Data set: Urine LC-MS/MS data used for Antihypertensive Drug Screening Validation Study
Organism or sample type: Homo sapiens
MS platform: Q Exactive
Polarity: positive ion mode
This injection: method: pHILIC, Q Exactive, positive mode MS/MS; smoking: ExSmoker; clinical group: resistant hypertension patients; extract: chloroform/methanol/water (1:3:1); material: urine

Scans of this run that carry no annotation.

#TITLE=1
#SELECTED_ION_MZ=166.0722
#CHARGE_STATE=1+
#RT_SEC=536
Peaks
114.0657  100.0
115.0695  4.5
124.0501  6.0
149.0453  3.8
166.0730  29.3

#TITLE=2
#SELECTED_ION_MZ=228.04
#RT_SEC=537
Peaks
86.0711  4.4
87.0742  2.0
114.0658  100.0
115.0625  14.8
115.0695  77.6

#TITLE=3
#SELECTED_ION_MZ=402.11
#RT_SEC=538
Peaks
62.9295  40.2
109.9667  2.3
112.0510  2.9
122.9615  14.9
123.9817  8.9
175.9879  2.6
193.9981  83.3
217.0126  10.9
289.0478  100.0

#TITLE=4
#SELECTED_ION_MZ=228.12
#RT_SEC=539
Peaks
86.0712  4.9
114.0658  100.0
115.0625  15.9
115.0695  81.4

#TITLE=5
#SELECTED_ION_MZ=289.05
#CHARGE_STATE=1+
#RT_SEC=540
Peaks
62.9295  42.6
70.0288  2.0
71.0600  3.1
109.9656  2.5
112.0499  6.7
114.0657  2.2
121.9655  2.1
122.9617  16.4
123.9819  8.7
151.9769  3.8
166.0038  3.9
175.9879  3.1
193.9984  100.0
217.0139  7.6
289.0481  49.3

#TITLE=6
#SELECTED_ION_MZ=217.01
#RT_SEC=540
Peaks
62.9290  44.1
71.0601  2.0
109.9658  2.8
112.0500  4.4
121.9653  2.1
122.9618  14.0
123.9819  8.2
151.9768  3.0
175.9875  3.1
193.9984  100.0

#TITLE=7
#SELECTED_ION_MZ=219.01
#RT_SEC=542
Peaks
64.9274  51.0
71.0606  2.1
112.0500  4.3
123.9649  2.2
124.9591  14.6
125.9803  6.0
138.9756  2.3
153.9743  2.6
177.9866  2.8
195.9969  100.0
219.0137  16.5

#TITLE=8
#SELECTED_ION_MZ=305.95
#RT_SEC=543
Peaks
62.9290  47.0
109.9657  2.1
112.0500  2.5
114.0658  2.6
122.9615  15.2
123.9820  8.0
166.0042  2.2
175.9880  2.8
187.8830  43.2
193.9982  100.0
210.9000  2.2
217.0138  10.4
264.9201  5.5
265.0715  4.5
282.9291  95.8
283.0829  2.0
305.9472  17.1

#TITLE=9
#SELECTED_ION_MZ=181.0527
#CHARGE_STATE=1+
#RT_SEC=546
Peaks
53.0390  2.3
59.9531  2.0
61.0285  4.7
65.0054  8.6
69.0336  100.0
71.0493  3.7
73.0106  2.5
75.0265  3.4
81.0337  9.2
82.9403  2.1
85.0108  4.6
86.9903  2.6
87.0265  9.4
99.0436  15.4
103.0210  4.8
115.0216  4.1
117.0367  2.6
133.0320  15.1
145.0312  3.6
163.0418  20.6
181.0527  3.9

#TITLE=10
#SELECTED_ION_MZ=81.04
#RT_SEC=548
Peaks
53.9978  29.7
54.0343  100.0
70.9936  2.6

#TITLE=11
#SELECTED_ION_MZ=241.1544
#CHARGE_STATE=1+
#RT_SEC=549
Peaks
58.0653  31.9
70.0650  6.2
82.0646  0.8
84.0811  13.9
98.0961  1.6
125.1078  1.3
128.1078  3.1
144.1014  1.5
168.1011  0.8
195.0767  1.8
196.0966  4.5
241.1534  100.0

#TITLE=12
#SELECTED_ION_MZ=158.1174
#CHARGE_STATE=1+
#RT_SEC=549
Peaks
55.0181  9.1
55.0543  1.1
56.0500  8.5
57.0337  2.3
58.0653  7.7
67.0544  1.3
70.0651  18.6
71.0487  1.0
71.0731  1.3
72.0445  1.2
72.0805  1.0
95.0496  1.0
98.0603  39.4
98.0962  9.3
99.0438  2.2
102.0548  2.7
112.0759  5.5
112.1119  2.8
116.0701  24.2
140.1075  0.8
158.1173  100.0

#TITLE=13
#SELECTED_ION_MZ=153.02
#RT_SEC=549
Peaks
62.9902  100.0
65.0055  45.1
69.0308  3.9
89.0230  58.5
107.0163  86.8
125.0813  5.2
135.0113  5.1
153.0220  5.2

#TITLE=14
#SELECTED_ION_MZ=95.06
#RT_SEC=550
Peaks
53.9978  100.0
54.0344  63.1
67.0289  3.1
68.0497  5.7
83.1175  2.3
92.0648  2.4
95.0602  58.9

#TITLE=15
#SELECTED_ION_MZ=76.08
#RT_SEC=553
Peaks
58.0655  100.0
59.0731  60.7

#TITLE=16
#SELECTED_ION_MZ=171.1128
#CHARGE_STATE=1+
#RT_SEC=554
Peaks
56.0498  2.2
57.0574  10.7
72.0445  5.4
81.0447  2.2
84.0445  7.7
84.0810  7.8
88.0393  3.0
89.0708  2.2
108.0807  7.9
110.0839  2.3
125.1078  100.0
130.0504  4.6
171.1136  67.1

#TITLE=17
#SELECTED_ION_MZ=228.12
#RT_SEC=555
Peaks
86.0709  3.5
114.0658  100.0
115.0625  14.7
115.0695  76.8

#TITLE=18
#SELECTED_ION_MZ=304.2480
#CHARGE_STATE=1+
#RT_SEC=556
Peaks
53.0024  6.9
55.0544  12.4
69.0701  80.2
71.0493  3.4
85.0285  8.9
111.1165  100.0
199.1683  11.7

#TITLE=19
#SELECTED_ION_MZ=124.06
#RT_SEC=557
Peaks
53.0027  3.4
58.0656  100.0
63.0067  16.2
81.0169  12.9
83.0601  8.2
124.0593  10.6

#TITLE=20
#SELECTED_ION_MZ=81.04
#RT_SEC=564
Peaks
53.9979  39.0
54.0343  100.0

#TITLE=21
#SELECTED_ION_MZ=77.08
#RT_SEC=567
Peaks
59.0690  100.0
60.0768  62.1
77.0790  33.2

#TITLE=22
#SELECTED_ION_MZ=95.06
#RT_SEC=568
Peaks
53.9979  100.0
54.0344  67.3
68.0498  3.5
93.0030  2.7
95.0602  15.0

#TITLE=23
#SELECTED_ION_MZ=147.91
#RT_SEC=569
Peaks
58.0656  5.1
64.9276  100.0
77.0919  4.9
90.1214  4.8
105.9534  5.3
110.1092  5.4
123.0939  5.2
123.9647  62.8
124.9687  38.1

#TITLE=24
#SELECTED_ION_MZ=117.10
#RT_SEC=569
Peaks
58.0653  87.4
59.0732  56.7
76.0755  100.0

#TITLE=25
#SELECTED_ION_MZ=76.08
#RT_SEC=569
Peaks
58.0656  100.0
59.0732  64.9

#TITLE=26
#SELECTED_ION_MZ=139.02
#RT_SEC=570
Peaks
56.9653  100.0
70.0651  2.5
74.9755  2.3

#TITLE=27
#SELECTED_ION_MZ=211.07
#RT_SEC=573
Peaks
53.0045  4.6
62.9294  4.9
64.9086  4.4
98.9840  27.1
105.0326  7.2
183.9855  6.2
194.0421  27.6
211.0682  100.0

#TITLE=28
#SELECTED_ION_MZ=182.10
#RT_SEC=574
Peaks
71.0061  2.2
87.0442  2.6
110.0346  4.7
112.0511  3.8
137.0456  100.0
167.0436  16.1

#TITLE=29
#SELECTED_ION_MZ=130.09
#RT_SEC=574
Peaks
56.0498  3.8
82.0653  4.1
84.0445  27.9
84.0811  100.0
130.0868  21.6

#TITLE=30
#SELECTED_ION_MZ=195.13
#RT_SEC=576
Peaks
58.0656  38.7
59.0731  26.5
76.0760  100.0
